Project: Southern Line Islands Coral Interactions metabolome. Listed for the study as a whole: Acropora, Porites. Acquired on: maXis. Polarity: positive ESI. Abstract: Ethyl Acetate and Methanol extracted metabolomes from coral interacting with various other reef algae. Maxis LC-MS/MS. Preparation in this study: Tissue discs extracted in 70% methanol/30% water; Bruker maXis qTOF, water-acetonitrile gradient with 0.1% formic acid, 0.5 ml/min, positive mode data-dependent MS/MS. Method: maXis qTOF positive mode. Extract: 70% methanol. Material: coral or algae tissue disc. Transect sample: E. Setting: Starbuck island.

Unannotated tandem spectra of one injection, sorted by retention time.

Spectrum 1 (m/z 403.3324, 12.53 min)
intense [25-100%]: [135.005	194.088	245.119	264.203	279.193	306.136	313.211	331.219	333.287	335.229	349.202	387.253	401.269	401.301]

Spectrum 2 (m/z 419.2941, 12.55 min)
intense [25-100%]: [121.104	193.079	236.097	237.152	289.174	292.231	293.129	319.149	322.242	361.177	403.217	416.327	417.235	417.297]

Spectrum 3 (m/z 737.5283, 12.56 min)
intense [25-100%]: [177.128	187.119	219.795	226.952	242.925	349.202	403.313	467.304	498.903	733.822	734.385	735.391	735.467	735.479]

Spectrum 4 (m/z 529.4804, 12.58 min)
intense [25-100%]: [123.042	153.056	190.922	250.117	303.236	306.273	401.220	447.248	461.368	493.796	526.606	527.355	527.440	527.812]

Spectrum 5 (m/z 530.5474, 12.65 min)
intense [25-100%]: [130.160	158.961	221.086	237.109	261.068	276.124	329.232	455.359	467.518	527.392	527.428	528.277	528.453	528.839]

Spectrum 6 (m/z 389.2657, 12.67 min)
intense [25-100%]: [78.058	150.064	217.109	235.119	255.086	276.137	277.132	282.868	319.222	321.164	331.109	333.187	334.158	387.231]

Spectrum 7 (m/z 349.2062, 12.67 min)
intense [25-100%]: [109.103	111.081	121.060	121.102	147.042	162.950	171.111	193.090	197.004	197.225	233.112	263.156	274.120	347.218]

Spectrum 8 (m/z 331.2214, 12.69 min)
intense [25-100%]: [103.048	147.914	191.106	193.079	194.089	197.107	205.114	251.146	255.114	256.177	261.109	287.108	308.828	329.202]

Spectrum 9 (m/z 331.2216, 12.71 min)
intense [25-100%]: [99.082	109.065	123.081	123.116	149.136	151.104	176.156	184.113	255.155	259.151	263.126	310.979	329.187	329.234]

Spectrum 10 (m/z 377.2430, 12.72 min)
intense [25-100%]: [106.949	108.941	111.047	158.957	207.145	218.088	263.161	264.121	287.134	317.216	318.187	375.006	375.214	375.243]

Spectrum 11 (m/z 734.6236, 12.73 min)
intense [25-100%]: [151.148	226.950	239.121	315.134	317.204	371.158	443.207	467.111	491.418	522.597	523.608	546.926	600.856	731.468]

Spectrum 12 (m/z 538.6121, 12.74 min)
intense [25-100%]: [226.947	256.262	270.309	277.143	282.320	284.291	492.547	496.275	536.356	536.605]
moderate [5-25%]: [158.965	239.085	257.268	286.302]

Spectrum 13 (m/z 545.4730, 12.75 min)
intense [25-100%]: [91.980	123.123	175.959	207.098	221.121	259.025	276.200	291.156	317.213	335.225	399.313	404.100	429.197	543.437]

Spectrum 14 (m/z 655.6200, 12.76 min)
intense [25-100%]: [181.080	226.946	239.127	243.941	301.224	319.007	357.207	401.268	477.174	497.441	540.923	588.525	653.434	653.582]

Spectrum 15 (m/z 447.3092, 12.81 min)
intense [25-100%]: [106.950	205.088	221.104	235.125	236.127	238.110	308.115	385.322	387.254	389.299	445.225	445.265	445.322	445.363]

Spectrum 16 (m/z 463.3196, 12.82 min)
intense [25-100%]: [199.099	235.090	237.103	257.090	279.153	289.220	305.243	331.253	401.300	403.327	461.205	461.277	461.312	461.357]

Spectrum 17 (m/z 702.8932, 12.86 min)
intense [25-100%]: [226.952	362.927]
moderate [5-25%]: [158.965	165.098	294.943	363.238	363.923	389.255	430.913	699.477	699.549	699.624	700.558	700.636]

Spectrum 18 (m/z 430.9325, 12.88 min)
intense [25-100%]: [158.963	226.949	345.199	415.293	429.273	429.315]
moderate [5-25%]: [187.048	205.149	227.137	245.121	281.825	283.220	295.119	317.160]

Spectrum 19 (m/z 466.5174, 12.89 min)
intense [25-100%]: [105.069	111.082	209.119	215.128	227.972	266.174	298.140	302.036	304.229	318.245	351.660	436.181	463.301	464.300]

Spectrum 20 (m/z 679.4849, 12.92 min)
intense [25-100%]: [123.082	140.087	216.913	226.954	235.084	335.132	362.937	513.407	607.386	663.457	664.452	665.447	677.430	677.774]

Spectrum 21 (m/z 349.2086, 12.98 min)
intense [25-100%]: [193.087	275.168	347.198	347.262]
moderate [5-25%]: [123.041	133.103	147.075	149.020	179.098	235.128	239.250	285.162	289.149	347.350]

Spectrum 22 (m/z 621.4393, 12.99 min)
intense [25-100%]: [158.966	216.919	226.955	279.134	295.125	351.002	405.232	415.367	474.405	508.540	520.574	558.408	618.405	619.410]

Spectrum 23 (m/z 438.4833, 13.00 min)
intense [25-100%]: [110.091	123.083	186.182	195.078	214.219	221.115	237.739	242.247	270.274	283.189	289.162	357.220	435.378	436.241]

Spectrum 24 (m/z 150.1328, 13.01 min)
intense [25-100%]: [106.065	107.106	118.056	119.059	120.061	120.080	133.076	134.096	135.102]
moderate [5-25%]: [108.082	109.074]

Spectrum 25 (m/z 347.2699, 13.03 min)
intense [25-100%]: [123.080	132.079	132.985	140.074	156.919	213.007	247.050	262.181	277.123	289.169	290.226	331.110	345.181	347.266]

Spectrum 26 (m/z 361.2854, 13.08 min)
intense [25-100%]: [90.977	100.998	144.983	158.965	188.983	226.950	248.099	271.149	275.154	303.190	304.177	313.195]
moderate [5-25%]: [120.131	206.090]

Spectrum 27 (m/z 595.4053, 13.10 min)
intense [25-100%]: [121.103	181.128	226.950	237.090	239.284	362.921	391.124	402.283	457.273	536.451	558.821	562.388	592.394	593.330]

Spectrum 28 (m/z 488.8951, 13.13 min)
intense [25-100%]: [158.965	216.925	218.919	226.948	352.891	419.323	487.338	487.376	487.388]
moderate [5-25%]: [181.072	277.023	285.915	486.368	486.780]

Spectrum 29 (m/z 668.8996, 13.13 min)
intense [25-100%]: [158.964	226.949	362.922	430.916	498.897	599.423]
moderate [5-25%]: [220.840	263.914	273.174	285.939	437.184	566.888	634.890	667.119]

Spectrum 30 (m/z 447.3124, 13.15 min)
intense [25-100%]: [158.967	242.925	294.210	303.694	305.170	320.276	337.155	338.157	349.163	383.231	385.217	392.186	404.876	445.365]
